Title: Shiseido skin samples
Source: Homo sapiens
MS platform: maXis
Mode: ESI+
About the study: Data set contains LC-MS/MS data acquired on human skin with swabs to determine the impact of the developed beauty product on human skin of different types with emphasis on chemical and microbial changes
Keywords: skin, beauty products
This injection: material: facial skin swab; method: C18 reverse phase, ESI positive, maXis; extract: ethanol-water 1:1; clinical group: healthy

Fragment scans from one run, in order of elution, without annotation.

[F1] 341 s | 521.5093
110.9801, 18 | 150.0943, 9 | 172.9709, 8 | 223.9310, 14 | 238.9623, 14 | 258.9164, 9 | 310.9163, 14 | 331.9688, 10 | 333.8623, 16 | 344.8408, 8 | 355.8766, 8 | 370.8265, 13 | 373.7772, 13 | 378.9620, 12 | 388.8205, 12 | 395.4784, 15 | 427.8020, 19 | 433.9395, 16 | 441.2898, 16 | 450.9414, 7 | 456.9944, 9 | 467.0211, 14 | 472.8419, 14 | 480.4828, 20 | 486.8029, 19 | 488.9571, 13 | 498.4895, 38 | 507.5038, 100 | 508.0028, 24 | 508.4871, 19 | 509.1404, 8 | 509.5054, 16 | 510.0055, 14 | 516.5052, 20 | 519.0168, 13 | 519.9952, 18

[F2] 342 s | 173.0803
115.9709, 30 | 130.0448, 15 | 153.1298, 17 | 155.9779, 17 | 173.0805, 100

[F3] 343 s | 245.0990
154.3319, 4 | 206.3834, 14 | 216.9277, 21 | 245.1017, 100

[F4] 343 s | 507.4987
166.0254, 90 | 206.9895, 68 | 221.0312, 50 | 233.9762, 50 | 248.9983, 57 | 250.9018, 88 | 340.9724, 85 | 351.8571, 27 | 354.3428, 62 | 379.3393, 100 | 387.8778, 78 | 389.8504, 63 | 390.8479, 39 | 394.4843, 85 | 397.0060, 12 | 432.1371, 75 | 451.4952, 89 | 451.8403, 60 | 454.1521, 15 | 464.0190, 69 | 466.8705, 50 | 472.3362, 69 | 480.4754, 65 | 480.9727, 60 | 482.8841, 53 | 498.4826, 90 | 504.8694, 87

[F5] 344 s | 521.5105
150.9634, 12 | 215.0447, 8 | 221.9257, 14 | 227.9254, 13 | 248.9196, 11 | 257.0318, 13 | 257.9421, 13 | 318.8849, 13 | 320.9217, 9 | 339.9308, 10 | 351.3998, 22 | 372.8941, 18 | 392.7801, 18 | 395.4735, 25 | 408.8441, 14 | 416.3516, 12 | 433.4785, 14 | 440.8055, 7 | 444.9282, 11 | 463.1962, 8 | 464.3216, 10 | 475.9522, 14 | 480.3127, 10 | 480.4771, 9 | 486.3035, 15 | 498.4910, 63 | 498.9851, 11 | 501.9945, 10 | 503.1214, 14 | 507.4446, 7 | 507.4996, 100 | 507.9895, 28 | 508.4833, 10 | 509.9967, 28 | 516.9980, 16 | 519.0032, 26

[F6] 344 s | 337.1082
230.1129, 87 | 245.8806, 48 | 290.8935, 51 | 300.8850, 33 | 316.8836, 29 | 317.8167, 100 | 335.2196, 48

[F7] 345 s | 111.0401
79.0154, 37 | 87.0073, 64 | 88.0238, 100 | 90.0077, 68 | 96.0077, 58 | 97.0256, 61 | 99.0107, 76 | 109.0372, 55

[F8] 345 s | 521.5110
193.0028, 23 | 229.9205, 13 | 232.9220, 20 | 250.9089, 14 | 320.9207, 17 | 321.9287, 14 | 323.0451, 8 | 330.8766, 13 | 339.9049, 28 | 342.8215, 26 | 349.8992, 16 | 350.9643, 12 | 353.8249, 24 | 369.8745, 12 | 405.8494, 22 | 413.9244, 10 | 419.8244, 20 | 428.8789, 13 | 433.9403, 16 | 451.4922, 60 | 452.9309, 10 | 453.9211, 26 | 453.9662, 14 | 460.4956, 23 | 472.7980, 10 | 474.8281, 17 | 498.4903, 100 | 498.9944, 59 | 507.4959, 87 | 507.9873, 17 | 508.4977, 17 | 511.4182, 7 | 517.0010, 17 | 517.4937, 13 | 518.9936, 18 | 519.0510, 13

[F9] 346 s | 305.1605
177.0807, 7 | 192.9998, 7 | 264.8905, 13 | 266.9505, 9 | 288.1675, 11 | 288.9865, 9 | 289.2021, 8 | 303.1397, 5 | 303.2943, 10 | 305.1595, 100

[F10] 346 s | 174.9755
174.0258, 31 | 174.9836, 100

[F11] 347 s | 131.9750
113.0599, 31 | 131.9745, 100

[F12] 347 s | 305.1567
194.9444, 19 | 211.8441, 11 | 240.1108, 3 | 271.1226, 9 | 275.9050, 6 | 288.9305, 2 | 305.1571, 100

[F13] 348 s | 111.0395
74.9776, 40 | 90.5288, 78 | 98.5141, 62 | 98.9648, 5 | 99.5315, 100 | 101.8366, 7

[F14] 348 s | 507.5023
163.0364, 26 | 250.9088, 31 | 281.8594, 30 | 290.8928, 16 | 332.9108, 33 | 360.3418, 29 | 360.3708, 18 | 360.8670, 30 | 363.7719, 23 | 369.8798, 29 | 370.7841, 15 | 377.8259, 21 | 389.9239, 4 | 391.8543, 26 | 396.8325, 13 | 399.8211, 11 | 399.8944, 17 | 409.1584, 23 | 411.8402, 18 | 414.7547, 26 | 424.8447, 15 | 442.2831, 27 | 465.2235, 15 | 469.4501, 10 | 477.9344, 16 | 480.4735, 23 | 481.9300, 9 | 482.8802, 21 | 486.1714, 6 | 487.5372, 13 | 489.4857, 43 | 493.0055, 29 | 498.4834, 14 | 498.9954, 17 | 507.4986, 100

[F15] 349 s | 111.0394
79.0156, 92 | 88.0232, 80 | 90.9475, 55 | 92.9060, 15 | 97.0264, 100 | 100.0122, 90 | 100.0295, 24 | 108.0168, 59

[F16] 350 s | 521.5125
197.0218, 37 | 232.9264, 32 | 277.8547, 44 | 310.9007, 36 | 317.9129, 37 | 318.9229, 32 | 319.9390, 40 | 321.9167, 33 | 331.8932, 38 | 346.9320, 39 | 350.9656, 30 | 361.9277, 43 | 369.8114, 31 | 371.3271, 46 | 379.9419, 35 | 382.8837, 23 | 395.4765, 29 | 426.8319, 26 | 437.8464, 34 | 444.8625, 22 | 451.5117, 45 | 453.9473, 29 | 464.8235, 35 | 474.9018, 47 | 487.3019, 49 | 498.4964, 100 | 498.9872, 37 | 500.1893, 23 | 501.3666, 43 | 507.5170, 75 | 508.0063, 53 | 509.9250, 43 | 511.0360, 26 | 519.0038, 43 | 519.2654, 27 | 519.5018, 39

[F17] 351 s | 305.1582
101.0573, 10 | 178.9222, 23 | 293.9134, 15 | 305.1582, 100

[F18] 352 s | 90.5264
79.0164, 37 | 88.0240, 100

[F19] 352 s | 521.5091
95.0138, 8 | 194.9486, 8 | 247.9220, 11 | 250.9194, 9 | 271.1842, 7 | 278.9066, 11 | 306.8712, 8 | 314.9552, 9 | 320.9252, 6 | 369.7917, 9 | 378.8298, 12 | 395.9935, 11 | 404.4947, 12 | 433.9352, 7 | 438.3043, 13 | 451.4916, 21 | 453.9452, 9 | 462.9997, 6 | 466.2013, 12 | 466.4399, 12 | 474.7248, 8 | 477.4595, 16 | 483.2017, 7 | 495.8070, 9 | 498.4936, 51 | 498.8134, 10 | 499.5049, 20 | 499.9937, 10 | 503.0038, 6 | 504.6727, 11 | 507.4545, 10 | 507.4968, 100 | 507.9973, 14 | 510.0121, 19 | 510.7491, 16 | 519.0169, 16

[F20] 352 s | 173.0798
117.9593, 17 | 149.9353, 45 | 173.0789, 100

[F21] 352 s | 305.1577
135.9399, 13 | 176.9473, 2 | 198.8938, 15 | 270.8572, 2 | 284.8663, 6 | 286.2422, 10 | 303.2867, 6 | 305.1535, 100

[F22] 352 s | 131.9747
86.0997, 18 | 112.9528, 14 | 113.9641, 16 | 131.9738, 100

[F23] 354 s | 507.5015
168.9757, 32 | 245.9293, 27 | 268.9249, 28 | 274.7329, 12 | 288.9281, 21 | 313.2156, 16 | 321.8938, 53 | 321.9263, 21 | 331.8834, 25 | 341.3903, 13 | 369.3708, 23 | 370.3410, 28 | 377.8890, 24 | 380.8169, 10 | 384.4684, 30 | 392.8220, 19 | 401.3653, 46 | 404.4904, 7 | 417.1924, 20 | 422.8149, 17 | 434.9189, 30 | 451.9543, 20 | 452.7812, 20 | 453.9468, 43 | 454.7740, 43 | 462.8518, 20 | 466.8205, 17 | 467.4936, 32 | 487.7784, 13 | 498.4607, 34 | 498.5006, 100 | 502.1875, 13 | 505.3333, 23

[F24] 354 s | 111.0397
79.0192, 100 | 96.0138, 76 | 97.0309, 88 | 98.0132, 47

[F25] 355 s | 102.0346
84.0093, 19 | 84.9615, 53 | 88.0232, 100 | 91.0247, 25 | 97.0305, 50 | 100.0338, 19

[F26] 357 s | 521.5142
183.0408, 17 | 218.9469, 11 | 286.9546, 11 | 288.0053, 12 | 313.0092, 25 | 321.9245, 10 | 334.8254, 14 | 344.8341, 14 | 352.0818, 13 | 386.4764, 21 | 387.9531, 12 | 399.8281, 15 | 408.3221, 18 | 425.3529, 14 | 428.8475, 21 | 433.9079, 12 | 433.9405, 18 | 434.9435, 14 | 451.4933, 14 | 455.1035, 4 | 455.9134, 12 | 462.9822, 6 | 468.8573, 13 | 473.8913, 22 | 498.4911, 28 | 498.9922, 10 | 499.9945, 13 | 507.5022, 100 | 508.0050, 33 | 508.5061, 35 | 510.9666, 10 | 512.5093, 21 | 516.5013, 14

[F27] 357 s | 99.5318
80.0444, 13 | 80.9913, 41 | 88.0235, 100 | 97.0307, 100

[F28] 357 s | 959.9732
196.9486, 20 | 684.6501, 11 | 724.6779, 17 | 752.7977, 17 | 770.1787, 20 | 804.5231, 18 | 816.6158, 11 | 818.6166, 27 | 841.1697, 7 | 846.1257, 20 | 852.6704, 19 | 868.6005, 17 | 871.1039, 9 | 878.6583, 13 | 903.0148, 9 | 917.1725, 21 | 925.9631, 13 | 959.9654, 100

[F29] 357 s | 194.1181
134.9461, 20 | 135.0434, 32 | 176.9816, 53 | 177.9566, 14 | 194.1152, 100

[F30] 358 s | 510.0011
150.9655, 41 | 168.9530, 31 | 249.0232, 15 | 306.8670, 34 | 339.9389, 17 | 341.9538, 26 | 348.8838, 21 | 372.8989, 27 | 384.8535, 8 | 386.9791, 26 | 395.4799, 27 | 408.8748, 33 | 417.7989, 23 | 426.3379, 33 | 434.7717, 23 | 436.7709, 16 | 442.9870, 32 | 451.4832, 24 | 452.7856, 28 | 453.4941, 31 | 453.9490, 55 | 456.2394, 16 | 498.4162, 23 | 498.4569, 20 | 498.4886, 42 | 498.5948, 23 | 499.0283, 27 | 503.5944, 36 | 504.1577, 9 | 506.8250, 14 | 507.4952, 100 | 507.8243, 14 | 507.8699, 5 | 507.9980, 56

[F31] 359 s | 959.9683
243.0201, 7 | 368.8751, 8 | 373.0893, 9 | 687.0060, 9 | 702.6102, 7 | 793.1633, 11 | 801.6459, 16 | 807.8231, 11 | 855.6260, 10 | 856.1715, 8 | 860.6916, 13 | 869.0645, 4 | 880.6764, 1 | 885.0368, 11 | 890.4803, 4 | 910.6307, 4 | 941.4833, 8 | 958.0529, 8 | 959.9645, 100

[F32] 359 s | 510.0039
95.0112, 22 | 134.9920, 34 | 350.3385, 14 | 377.4629, 27 | 382.8764, 41 | 388.8622, 32 | 391.3834, 43 | 424.4798, 39 | 426.8266, 14 | 433.9366, 31 | 454.9319, 32 | 456.1079, 13 | 456.1534, 4 | 462.7990, 22 | 472.9456, 21 | 486.1336, 14 | 489.9028, 20 | 497.4553, 6 | 498.4927, 100 | 498.6007, 26 | 498.9855, 82 | 507.5145, 50 | 508.0039, 66 | 510.0054, 31

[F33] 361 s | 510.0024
245.9486, 31 | 319.9370, 34 | 321.9338, 24 | 331.9712, 37 | 358.9589, 7 | 359.8099, 45 | 367.8033, 29 | 367.8610, 36 | 374.7440, 17 | 422.7247, 18 | 431.7666, 45 | 432.1073, 7 | 441.9958, 21 | 451.3487, 41 | 451.9844, 53 | 468.2202, 31 | 475.8042, 23 | 480.4926, 29 | 490.8137, 17 | 498.4892, 83 | 499.4796, 36 | 506.5325, 5 | 506.8336, 28 | 506.8594, 35 | 507.2740, 6 | 507.3493, 13 | 507.4988, 100 | 507.6131, 7 | 507.7185, 31 | 507.8040, 19 | 507.9875, 11 | 508.1199, 10 | 508.3918, 12

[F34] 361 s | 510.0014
131.0002, 9 | 234.9609, 13 | 248.9423, 12 | 338.0291, 10 | 340.9185, 8 | 342.9149, 13 | 346.3800, 17 | 348.9853, 15 | 382.8401, 4 | 410.8393, 7 | 411.9328, 13 | 414.8840, 7 | 418.7949, 14 | 435.1805, 13 | 445.9341, 6 | 446.5309, 6 | 451.4975, 11 | 453.7764, 10 | 456.8595, 10 | 457.4123, 6 | 457.7662, 7 | 458.8480, 19 | 467.8653, 15 | 480.4840, 12 | 481.5060, 15 | 494.8132, 7 | 498.5005, 43 | 498.6947, 17 | 498.9920, 10 | 500.4867, 11 | 500.8477, 4 | 507.4984, 100 | 507.8550, 20 | 507.9413, 4 | 508.0040, 18

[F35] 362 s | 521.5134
115.9561, 5 | 208.9675, 15 | 227.9271, 12 | 254.9683, 11 | 256.9707, 11 | 292.9040, 16 | 303.8298, 11 | 320.9091, 16 | 329.9848, 9 | 334.8130, 17 | 356.8828, 10 | 361.0021, 18 | 379.1403, 13 | 405.8456, 18 | 411.9474, 13 | 417.2159, 3 | 426.8452, 18 | 433.9373, 24 | 435.8398, 11 | 454.9347, 13 | 470.8043, 8 | 471.8285, 3 | 485.4507, 14 | 487.4498, 22 | 497.9591, 14 | 498.4957, 88 | 498.9827, 8 | 499.7368, 3 | 502.7437, 10 | 502.8487, 3 | 505.8438, 10 | 507.5006, 100 | 509.7722, 6 | 516.5077, 24 | 516.5640, 5

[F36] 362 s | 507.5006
229.9671, 47 | 237.8831, 70 | 247.9278, 19 | 283.8855, 23 | 289.1351, 58 | 316.8534, 26 | 319.9373, 42 | 321.9185, 74 | 339.3905, 72 | 342.8979, 44 | 348.9532, 12 | 349.7117, 17 | 354.3550, 100 | 360.9042, 57 | 377.0575, 43 | 388.2863, 54 | 390.8511, 45 | 396.8568, 59 | 402.8783, 85 | 410.8291, 44 | 424.3795, 15 | 425.5042, 28 | 426.0011, 35 | 441.9868, 42 | 448.2198, 54 | 460.5008, 76 | 464.8858, 44 | 465.9661, 45 | 472.8083, 32 | 472.8448, 55 | 484.1419, 77 | 498.5019, 98 | 503.6071, 36

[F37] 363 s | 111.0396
79.0162, 100 | 88.0198, 41 | 97.0268, 55 | 103.0607, 15 | 108.0195, 28

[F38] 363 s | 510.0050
95.0070, 50 | 111.0690, 27 | 221.0164, 35 | 247.9352, 22 | 320.9178, 41 | 328.3622, 24 | 329.8891, 24 | 331.9766, 33 | 353.8589, 40 | 365.8371, 25 | 366.2269, 8 | 370.9009, 34 | 371.8738, 21 | 386.4034, 7 | 388.8028, 35 | 419.8529, 8 | 429.3330, 27 | 439.7761, 19 | 451.4870, 27 | 454.7919, 21 | 455.7802, 7 | 456.9425, 10 | 463.7780, 23 | 466.1431, 37 | 478.8630, 25 | 480.3087, 18 | 488.4974, 19 | 492.3607, 9 | 493.8011, 22 | 498.4924, 42 | 498.8665, 10 | 498.9868, 23 | 500.5070, 32 | 504.8113, 19 | 507.5009, 100 | 510.0116, 20

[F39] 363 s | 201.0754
157.9320, 34 | 161.0951, 33 | 188.9576, 23 | 201.0778, 100

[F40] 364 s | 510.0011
227.9329, 19 | 264.8571, 22 | 305.8419, 15 | 323.8955, 9 | 341.8946, 7 | 360.8289, 3 | 368.3792, 12 | 368.4439, 2 | 378.8702, 10 | 410.8713, 7 | 413.9110, 9 | 421.8532, 12 | 428.8296, 6 | 433.9377, 8 | 440.7972, 10 | 451.8081, 12 | 456.2811, 9 | 460.4955, 10 | 461.1165, 3 | 462.8265, 6 | 465.8274, 14 | 478.8653, 11 | 488.7991, 13 | 496.9462, 5 | 498.4869, 45 | 498.9950, 10 | 499.4955, 14 | 499.9947, 4 | 504.0296, 7 | 504.8066, 10 | 505.5568, 3 | 507.4990, 100 | 508.0125, 7 | 508.1395, 13 | 508.4919, 14
